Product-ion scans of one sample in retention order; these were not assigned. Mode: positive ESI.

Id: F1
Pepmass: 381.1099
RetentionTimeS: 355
mz: [81.0680, 82.0663, 95.0972, 134.1051, 149.0589, 171.1200, 182.1573, 191.1052, 194.0294, 245.7855, 270.1634, 339.6820, 340.6903, 345.9576, 357.1919, 379.2058, 379.2534, 381.1077]
abundance: [20, 24, 30, 22, 22, 21, 21, 26, 19, 20, 20, 27, 24, 19, 19, 22, 22, 100]

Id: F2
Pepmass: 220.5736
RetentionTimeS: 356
mz: [79.0934, 105.0329, 105.0512, 120.8490, 147.1091, 150.0946, 160.1431, 160.9913, 162.0987, 163.0746, 170.0891, 179.0015, 197.0131, 201.0054, 209.0621, 209.1240, 210.0608, 215.0243]
abundance: [19, 59, 17, 21, 20, 22, 23, 25, 25, 20, 25, 41, 32, 32, 100, 24, 18, 17]

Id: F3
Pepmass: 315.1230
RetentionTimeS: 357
mz: [105.0334, 106.0378, 132.1044, 149.0608, 150.0629]
abundance: [15, 3, 5, 100, 10]

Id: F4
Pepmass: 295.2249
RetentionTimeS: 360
mz: [149.0999, 159.1407, 182.1275, 186.1035, 197.0125, 223.1563, 231.2162, 235.1047, 249.2076, 260.2280, 261.2335, 277.2115, 278.1713, 278.2244, 279.2264, 285.1004, 293.2078, 295.2268]
abundance: [61, 67, 55, 57, 87, 57, 79, 57, 73, 56, 55, 67, 55, 88, 90, 60, 74, 100]

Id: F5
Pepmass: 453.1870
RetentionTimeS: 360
mz: [76.0382, 105.0732, 135.0900, 155.0916, 157.0904, 164.1398, 165.1423, 244.1237, 273.1807, 283.1602, 295.0780, 329.2222, 376.2702, 397.1636, 421.2125, 435.3288, 451.3171, 453.1871]
abundance: [5, 5, 6, 5, 13, 5, 6, 5, 5, 5, 6, 5, 5, 5, 5, 5, 6, 100]

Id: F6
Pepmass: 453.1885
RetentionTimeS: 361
mz: [95.0889, 127.0433, 145.0547, 153.1323, 177.0845, 189.1222, 197.1376, 226.0017, 243.2861, 295.0616, 295.1026, 295.2221, 431.2353, 433.3474, 437.3390, 438.3403, 451.2727, 453.1863]
abundance: [11, 13, 12, 12, 13, 12, 12, 12, 12, 11, 11, 13, 12, 14, 31, 13, 16, 100]

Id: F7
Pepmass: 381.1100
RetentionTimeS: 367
mz: [95.0849, 118.0894, 144.0866, 165.1629, 188.1452, 191.9167, 199.1494, 217.1512, 217.2478, 228.0714, 265.1385, 299.2662, 309.9941, 362.2732, 362.3087, 363.2915, 365.3103, 381.1098]
abundance: [8, 9, 10, 10, 9, 9, 9, 11, 12, 9, 9, 9, 9, 8, 9, 12, 10, 100]

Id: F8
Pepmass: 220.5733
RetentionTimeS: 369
mz: [83.0978, 99.0807, 105.0344, 106.0378, 135.0438, 135.1154, 149.1342, 151.1462, 160.9868, 163.0737, 164.9919, 179.0041, 197.0145, 198.0542, 209.0665, 209.1114, 215.0312, 218.0694]
abundance: [25, 24, 100, 76, 28, 27, 31, 25, 37, 86, 24, 27, 52, 24, 77, 23, 37, 26]

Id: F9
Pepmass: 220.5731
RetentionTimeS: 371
mz: [79.0669, 83.9955, 105.0341, 106.0384, 121.0765, 123.1127, 135.1201, 160.9893, 163.0764, 164.0766, 179.0035, 182.9794, 197.0008, 197.0177, 200.0738, 209.0622, 212.9912, 215.0204]
abundance: [24, 20, 100, 34, 24, 23, 28, 23, 40, 22, 27, 24, 23, 40, 29, 87, 28, 42]

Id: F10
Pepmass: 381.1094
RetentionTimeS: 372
mz: [107.0799, 133.0872, 163.1451, 185.0395, 205.0902, 221.1329, 239.0352, 248.1849, 261.1111, 275.1660, 302.1864, 327.2059, 337.2083, 338.2143, 359.2349, 363.3147, 371.1672, 381.1137]
abundance: [18, 26, 19, 16, 23, 19, 18, 17, 17, 22, 18, 17, 22, 21, 37, 21, 20, 100]

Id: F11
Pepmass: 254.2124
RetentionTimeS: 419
mz: [95.0842, 133.1034, 135.1213, 137.1404, 147.1478, 149.0623, 179.0478, 179.1516, 206.0767, 210.1259, 217.1047, 217.1917, 235.2089, 238.1572, 238.2309, 239.1564, 242.0880, 254.2125]
abundance: [20, 9, 12, 10, 15, 15, 8, 9, 9, 9, 10, 13, 8, 10, 11, 18, 10, 100]

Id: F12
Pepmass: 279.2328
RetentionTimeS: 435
mz: [81.0860, 105.0715, 109.0972, 137.1357, 149.0243, 151.1195, 162.1395, 176.1390, 191.0850, 193.1169, 204.0896, 218.1106, 219.2082, 233.1677, 244.2207, 250.7380, 261.2195, 279.2295]
abundance: [52, 100, 40, 40, 43, 39, 41, 45, 83, 46, 43, 61, 41, 41, 61, 52, 60, 91]

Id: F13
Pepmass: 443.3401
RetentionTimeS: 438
mz: [109.1091, 121.1007, 132.1010, 133.0829, 135.0809, 159.1151, 188.1055, 188.1283, 191.1765, 203.1439, 237.1675, 340.2324, 340.2764, 407.3308, 424.2631, 427.3177, 441.3145, 443.3377]
abundance: [8, 7, 8, 8, 7, 9, 7, 15, 11, 8, 7, 8, 14, 14, 9, 16, 10, 100]

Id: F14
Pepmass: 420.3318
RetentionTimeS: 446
mz: [99.1140, 106.0232, 125.0971, 147.0418, 171.1385, 172.1417, 180.9935, 195.1239, 223.1169, 275.2819, 292.2618, 367.1906, 375.3234, 382.3266, 400.3168, 400.3484, 403.2968, 405.3388]
abundance: [5, 5, 5, 5, 100, 19, 7, 14, 6, 6, 7, 5, 9, 5, 9, 7, 6, 5]

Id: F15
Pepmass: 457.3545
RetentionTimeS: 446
mz: [199.0279, 217.0313, 273.0999, 281.2709, 311.2592, 327.2892, 329.1501, 331.2500, 413.3865, 414.3799, 421.3516, 423.3181, 437.3636, 438.3412, 439.3640, 441.3452, 455.3481, 457.3518]
abundance: [71, 14, 25, 12, 17, 15, 12, 12, 15, 15, 23, 12, 12, 15, 24, 16, 31, 100]

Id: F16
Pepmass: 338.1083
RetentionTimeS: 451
mz: [116.1084, 123.1195, 139.1194, 175.0275, 189.8353, 213.0843, 224.0369, 239.2200, 255.0089, 294.2065, 295.1988, 296.1662, 320.2924, 321.2359, 327.1705, 335.2856, 336.2526, 338.1094]
abundance: [8, 6, 6, 6, 7, 6, 6, 6, 6, 10, 6, 6, 7, 7, 5, 5, 28, 100]

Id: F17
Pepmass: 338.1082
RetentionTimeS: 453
mz: [98.9918, 123.1161, 130.1682, 133.0944, 141.1598, 147.1118, 177.1617, 191.9034, 222.0863, 248.0853, 250.1216, 294.2093, 299.3187, 313.9557, 319.3042, 326.1108, 336.2506, 338.1036]
abundance: [8, 9, 9, 8, 8, 10, 8, 8, 10, 9, 8, 8, 8, 8, 8, 8, 47, 100]

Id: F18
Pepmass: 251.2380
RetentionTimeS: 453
mz: [85.0997, 105.0308, 107.0945, 121.1040, 127.1153, 135.1341, 138.1387, 147.1190, 204.0720, 204.1835, 205.0849, 209.0986, 222.1249, 229.1631, 232.0727, 233.2262, 247.8755, 251.2346]
abundance: [35, 38, 47, 32, 35, 30, 34, 39, 47, 42, 40, 48, 45, 52, 100, 75, 46, 67]

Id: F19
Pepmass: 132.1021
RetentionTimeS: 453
mz: [85.9712, 86.0952, 87.0974, 97.0081, 97.9522, 100.0140, 110.0045, 111.0179, 112.0194, 113.9678, 116.9733, 117.9601, 120.0224, 121.0241, 124.9927, 132.0998]
abundance: [15, 77, 11, 15, 12, 19, 6, 18, 21, 13, 18, 11, 15, 14, 12, 100]

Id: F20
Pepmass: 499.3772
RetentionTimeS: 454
mz: [95.0620, 121.0986, 151.1393, 170.1259, 175.1488, 189.1642, 191.1832, 269.2468, 323.3133, 379.3373, 439.3204, 439.3513, 440.3617, 463.3605, 479.3860, 496.3630, 497.3770, 499.3808]
abundance: [37, 44, 37, 44, 98, 100, 69, 38, 40, 39, 52, 59, 38, 59, 51, 40, 83, 55]

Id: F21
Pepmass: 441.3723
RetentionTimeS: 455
mz: [105.0696, 109.1042, 121.0993, 175.1491, 177.1682, 179.1438, 189.1682, 191.1788, 217.1624, 231.2089, 235.1694, 267.2215, 406.3549, 423.3559, 424.3664, 425.3349, 439.3213, 441.3700]
abundance: [28, 33, 33, 41, 28, 31, 35, 52, 27, 30, 33, 28, 71, 69, 37, 30, 36, 100]

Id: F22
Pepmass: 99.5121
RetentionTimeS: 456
mz: [80.9698, 97.0091, 99.5111]
abundance: [33, 48, 100]

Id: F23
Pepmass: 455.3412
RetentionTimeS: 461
mz: [95.0876, 121.0678, 169.1237, 187.0735, 189.1636, 203.1802, 205.1902, 225.0886, 295.2253, 399.3472, 407.3238, 419.3371, 425.3407, 435.3343, 437.3387, 438.3596, 453.3456, 455.3369]
abundance: [16, 7, 7, 11, 7, 8, 8, 7, 10, 9, 7, 12, 8, 9, 15, 8, 14, 100]

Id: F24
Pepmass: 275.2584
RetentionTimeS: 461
mz: [97.0982, 123.1151, 141.0747, 143.0889, 181.2171, 195.1723, 198.1189, 205.0479, 221.1216, 241.1395, 242.0665, 242.8124, 257.2503, 257.2556, 258.2380, 275.2622]
abundance: [38, 28, 33, 37, 19, 27, 31, 24, 28, 26, 15, 26, 33, 100, 23, 21]

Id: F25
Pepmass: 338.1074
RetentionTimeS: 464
mz: [95.0852, 109.1065, 131.8337, 157.1513, 159.1889, 205.1960, 208.2141, 221.8553, 223.1333, 227.2351, 251.2357, 279.0882, 294.2145, 295.2365, 321.3102, 325.1709, 336.2528, 338.1068]
abundance: [10, 11, 9, 8, 9, 8, 7, 8, 9, 7, 10, 7, 14, 10, 8, 8, 30, 100]

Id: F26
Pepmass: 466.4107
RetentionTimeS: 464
mz: [89.0601, 133.0868, 137.1394, 210.0886, 220.1496, 239.1492, 247.1499, 255.2407, 299.8485, 337.2798, 432.3405, 433.3690, 449.3804, 449.4514, 450.3887, 451.3484, 451.4025, 466.4044]
abundance: [51, 47, 31, 29, 31, 80, 32, 33, 29, 29, 40, 30, 100, 29, 69, 29, 49, 53]

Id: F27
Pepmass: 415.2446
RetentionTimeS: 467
mz: [121.1029, 124.1119, 125.0572, 143.0718, 144.0780, 146.1153, 147.1189, 159.1137, 190.1560, 255.0361, 290.2976, 309.2765, 381.2989, 395.3449, 399.3176, 413.2898, 413.3294, 415.2466]
abundance: [13, 12, 15, 36, 13, 12, 13, 12, 13, 13, 12, 19, 21, 16, 47, 17, 22, 100]

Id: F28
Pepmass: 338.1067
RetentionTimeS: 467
mz: [85.0960, 87.0510, 114.0909, 127.1467, 155.0229, 163.1588, 189.0091, 193.1669, 224.1204, 241.2168, 242.2213, 249.9330, 258.2446, 303.3286, 321.3216, 335.2385, 336.2530, 338.1098]
abundance: [10, 12, 10, 12, 11, 12, 12, 16, 11, 10, 11, 11, 10, 12, 19, 13, 15, 100]

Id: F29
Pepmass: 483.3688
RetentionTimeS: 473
mz: [77.0108, 89.0640, 109.0975, 114.0550, 125.0944, 125.1352, 133.0832, 136.1207, 139.0751, 149.0573, 179.1388, 245.1543, 443.3340, 445.3649, 465.3768, 467.2902, 481.3521, 483.3621]
abundance: [21, 20, 22, 21, 33, 20, 24, 23, 19, 20, 19, 19, 19, 23, 21, 21, 46, 100]

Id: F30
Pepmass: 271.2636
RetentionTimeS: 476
mz: [85.1005, 88.9644, 89.0593, 97.0688, 97.1061, 99.1204, 103.0737, 123.0798, 145.1202, 159.9699, 163.1537, 187.1709, 188.1655, 209.1877, 229.2233, 242.7444, 255.1328, 271.2622]
abundance: [13, 6, 7, 8, 7, 8, 10, 7, 7, 8, 8, 9, 7, 6, 8, 7, 7, 100]

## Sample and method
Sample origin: Homo sapiens
Mass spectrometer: maXis
Preparation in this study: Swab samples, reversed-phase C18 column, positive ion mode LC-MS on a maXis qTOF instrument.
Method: C18 column, positive mode, maXis
Material: swab, eye
Study: Surferbiome Morocco
